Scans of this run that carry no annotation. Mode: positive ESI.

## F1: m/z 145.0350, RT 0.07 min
DOMINANT: 122.0191
INTERMEDIATE: 84.9597	97.0076	121.9662
MINOR: 102.9702

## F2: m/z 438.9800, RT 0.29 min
DOMINANT: 403.0077
INTERMEDIATE: 80.9480	199.9905	381.0230	404.0111
MINOR: 62.9821	82.9450	96.9216	135.0029	255.0333	323.0196

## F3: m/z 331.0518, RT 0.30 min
DOMINANT: 56.9653	199.0753	225.0547	243.0652	269.0441	287.0547	305.0651	331.0501
INTERMEDIATE: 72.9600	80.9480	96.9218	125.1073	130.0173	142.0175	144.0330	146.0125	160.0284	162.0435	164.0230	172.0280	181.0649	183.0439	197.0598	200.0235	201.0544	213.0542	217.0859	219.0654	231.0650	245.0448	261.0757	288.0594
MINOR: 82.9450	156.0334	162.0072	182.0338

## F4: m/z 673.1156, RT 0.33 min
DOMINANT: 315.0793	337.0620	381.0262
INTERMEDIATE: 199.9901	203.0764	204.0244	279.0549
MINOR: 132.0030	247.0663	255.0331	315.0426	316.0826	338.0634	359.0421

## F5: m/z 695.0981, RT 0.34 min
DOMINANT: 269.0483	337.0624	359.0444	403.0071
INTERMEDIATE: 199.9907	203.0767	204.0237	261.1349	269.0216	287.0582

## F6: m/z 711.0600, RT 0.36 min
DOMINANT: 204.0241	337.0617
INTERMEDIATE: 61.0703	70.9578	75.0334	132.0032	203.0764	226.8403	238.8118	279.0555	338.0625	353.0363	375.0136	626.7399

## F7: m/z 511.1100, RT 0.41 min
DOMINANT: 287.0552	331.0451
INTERMEDIATE: 199.0753	225.0547	243.0655	269.0435	282.3004	305.0651
MINOR: 53.9675	62.0476	63.9386	111.1320	246.1239	408.3069

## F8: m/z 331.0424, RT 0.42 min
DOMINANT: 56.9652	199.0754	225.0547	243.0652	269.0442	287.0547	305.0652
INTERMEDIATE: 72.9600	125.1073	128.0020	130.0178	142.0173	144.0331	146.0126	164.0232	172.0281	181.0645	182.0335	197.0585	200.0232	201.0547	217.0864	231.0656	251.0341	261.0758	288.0579
MINOR: 109.9913	156.0328	162.0073	162.0440	183.0441	190.0382	213.0540	219.0648	244.0681	245.0443

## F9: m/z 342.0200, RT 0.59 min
DOMINANT: 178.0859	298.0256
INTERMEDIATE: 150.0912	188.1571	326.6791

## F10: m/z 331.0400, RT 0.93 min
DOMINANT: 56.9653	225.0544	243.0645	269.0439	287.0539	305.0648
INTERMEDIATE: 125.1075	164.0227	182.0338	199.0750	217.0488	217.0858	261.0747	268.1786	289.0969	293.1461	318.8691
MINOR: 60.9881	147.0415

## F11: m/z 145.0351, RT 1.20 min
DOMINANT: 122.0191
INTERMEDIATE: 84.9598	97.0075	118.0650
MINOR: 102.9701

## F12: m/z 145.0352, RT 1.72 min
DOMINANT: 122.0192
INTERMEDIATE: 84.9598	97.0077
MINOR: 102.9700

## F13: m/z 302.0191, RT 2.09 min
DOMINANT: 70.0654	112.0995
INTERMEDIATE: 72.9374	90.9476	115.9794	132.9458	243.0058	302.0187
MINOR: 71.9297	99.0917	108.9586	113.9639	125.9610	130.9676	171.9928	212.0230

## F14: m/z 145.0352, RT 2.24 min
DOMINANT: 122.0192
INTERMEDIATE: 84.9598	97.0077
MINOR: 78.9971	102.9701

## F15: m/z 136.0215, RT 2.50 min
DOMINANT: 136.0216
INTERMEDIATE: 81.0701
MINOR: 67.0547	76.9331	79.0543	91.0543	107.0487	109.0648	121.0886

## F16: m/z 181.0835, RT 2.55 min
DOMINANT: 56.9653	116.9722	140.9515
INTERMEDIATE: 89.0658	97.9909	116.0021	134.0126	139.9888	141.8296	146.9736	148.9615	176.0378	181.0853

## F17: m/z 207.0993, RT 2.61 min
DOMINANT: 84.9599	143.9965	207.0987
INTERMEDIATE: 102.9701	120.9801	125.9865

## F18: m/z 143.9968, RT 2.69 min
DOMINANT: 84.9598	102.9704	120.0236	122.0192
INTERMEDIATE: 79.0181	88.0233	97.0076	102.0129	120.9809
MINOR: 56.9653	78.9973	121.9659

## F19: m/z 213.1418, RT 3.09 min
DOMINANT: 131.9296	145.0430	149.9403	213.1417
INTERMEDIATE: 88.0758	90.9033	129.0477	173.0006	182.0730	195.1315	197.1096
MINOR: 55.0496	56.9613	82.0041	196.9616

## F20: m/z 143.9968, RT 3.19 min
DOMINANT: 84.9597	120.0235	122.0191
INTERMEDIATE: 97.0075	102.9702	120.9806	121.9659
MINOR: 56.9652	60.9581	78.9971	88.0229	88.0756	98.0964	120.9652

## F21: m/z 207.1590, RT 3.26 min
DOMINANT: 84.9598	143.9965
INTERMEDIATE: 102.9702	120.9806	125.9861	149.0600
MINOR: 89.1075	107.1378	115.9632	162.0069

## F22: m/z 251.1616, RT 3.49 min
DOMINANT: 251.1609
MINOR: 81.0683	161.8726

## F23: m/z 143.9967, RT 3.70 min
DOMINANT: 84.9597	120.0235	122.0191
INTERMEDIATE: 60.9580	78.9971	79.0180	88.0230	97.0075	102.9701	120.9809	121.9660
MINOR: 56.9653	102.0131	134.0116

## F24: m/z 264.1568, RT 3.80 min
DOMINANT: 264.1572
INTERMEDIATE: 119.0315	232.1691	240.9100
MINOR: 51.9341

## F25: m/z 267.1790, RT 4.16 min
DOMINANT: 207.1470	267.1788
INTERMEDIATE: 83.0217	225.1121
MINOR: 60.0352	182.8658	217.8370	220.9054	249.1132

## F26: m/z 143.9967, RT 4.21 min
DOMINANT: 79.0180	84.9597	120.0235	122.0191
INTERMEDIATE: 56.9652	60.9581	70.0128	88.0231	97.0076	102.9701	120.9810	121.9660
MINOR: 78.9971

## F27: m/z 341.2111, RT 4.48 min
DOMINANT: 67.0545	79.0543	81.0699	93.0699	95.0856	107.0490	107.0854	121.1013	133.0643	135.1167	145.0648	147.0803	323.2004	341.2144
INTERMEDIATE: 69.0336	91.0539	105.0697	109.1011	117.0695	119.0857	121.0645	145.1013	147.1168	149.1320	151.0387	157.0647	159.0808	159.1170	161.0590	173.0957	177.0538	177.1272	183.0808	185.0965	187.1109	191.0697

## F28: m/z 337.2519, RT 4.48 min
DOMINANT: 209.1325	227.1423	319.2409	337.2546
INTERMEDIATE: 50.9708	54.8907	54.9641	70.0126	90.1211	155.0849	287.8741

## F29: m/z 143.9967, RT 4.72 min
DOMINANT: 79.0180	84.9597	88.0231	120.0235	121.9662	122.0192
INTERMEDIATE: 56.9652	60.9580	62.9295	97.0076	102.9700	120.9650	120.9807
MINOR: 70.0130	73.0288	103.9556

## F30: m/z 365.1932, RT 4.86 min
DOMINANT: 69.0451	365.1933
INTERMEDIATE: 59.9379	62.9879	70.9329	282.7916	290.0974	301.1291	319.1433

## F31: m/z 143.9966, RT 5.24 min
DOMINANT: 84.9597	120.0234	121.9660	122.0191
INTERMEDIATE: 60.9581	62.9295	79.0180	88.0234	97.0076	102.9703	103.9556	120.9649	120.9809
MINOR: 56.9652

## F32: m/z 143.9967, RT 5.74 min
DOMINANT: 79.0179	84.9597	88.0231	121.9660	122.0191
INTERMEDIATE: 56.9651	60.9580	62.9294	102.9700	103.9554	120.0236	120.9648	120.9808
MINOR: 70.0128	97.0077	97.0278

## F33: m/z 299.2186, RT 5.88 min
DOMINANT: 299.2184
INTERMEDIATE: 112.0992
MINOR: 57.9304	70.0652

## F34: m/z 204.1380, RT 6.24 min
DOMINANT: 113.9636	131.9742	204.1381
INTERMEDIATE: 72.9374	154.9904

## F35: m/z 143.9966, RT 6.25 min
DOMINANT: 79.0180	84.9597	88.0231	121.9660	122.0191
INTERMEDIATE: 62.9294	97.0076	102.9701	103.9557	120.0236	120.9646
MINOR: 56.9651	60.9580	69.0702	70.0126	85.0283	90.0199	97.0284	120.9807

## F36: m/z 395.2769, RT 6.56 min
DOMINANT: 395.2761
INTERMEDIATE: 84.0966	250.1764	264.9409

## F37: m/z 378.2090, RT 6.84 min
DOMINANT: 335.1667	337.1816	355.1925
INTERMEDIATE: 107.9201	162.9795	199.8782	353.1772
MINOR: 58.0171

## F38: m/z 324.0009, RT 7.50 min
DOMINANT: 264.9877	324.0007
INTERMEDIATE: 107.0581	112.9303	158.9595	181.9513	196.9984	198.9536	212.9696	238.0021	239.0073	273.1915
MINOR: 61.0102	63.0163

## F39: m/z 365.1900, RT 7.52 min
DOMINANT: 301.1452	319.1558
INTERMEDIATE: 279.1033	281.1198	283.1353	297.1151	299.1298	302.1483	320.1589
MINOR: 62.9519	72.9373	73.9931	81.0699	95.0494	102.8670	109.0660	109.1002	121.1001	324.1596	337.1657	347.2932

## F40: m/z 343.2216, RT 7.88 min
DOMINANT: 112.0994	302.0182	343.2224
INTERMEDIATE: 70.0654	99.9481
MINOR: 62.9822	72.9375	88.9525	116.9511	157.0065	229.9973	261.0152	303.0900

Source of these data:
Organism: Homo sapiens
MS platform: Q Exactive
Preparation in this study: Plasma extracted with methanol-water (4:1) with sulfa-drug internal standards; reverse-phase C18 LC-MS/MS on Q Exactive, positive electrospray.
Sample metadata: method: C18 positive mode Q Exactive; time: Visit1; material: blood plasma; sampling clock time: 11:15; clinical group: sleep deprivation; extract: methanol-water (4:1)
Study: ONR Primary - Human-Plasma
Repository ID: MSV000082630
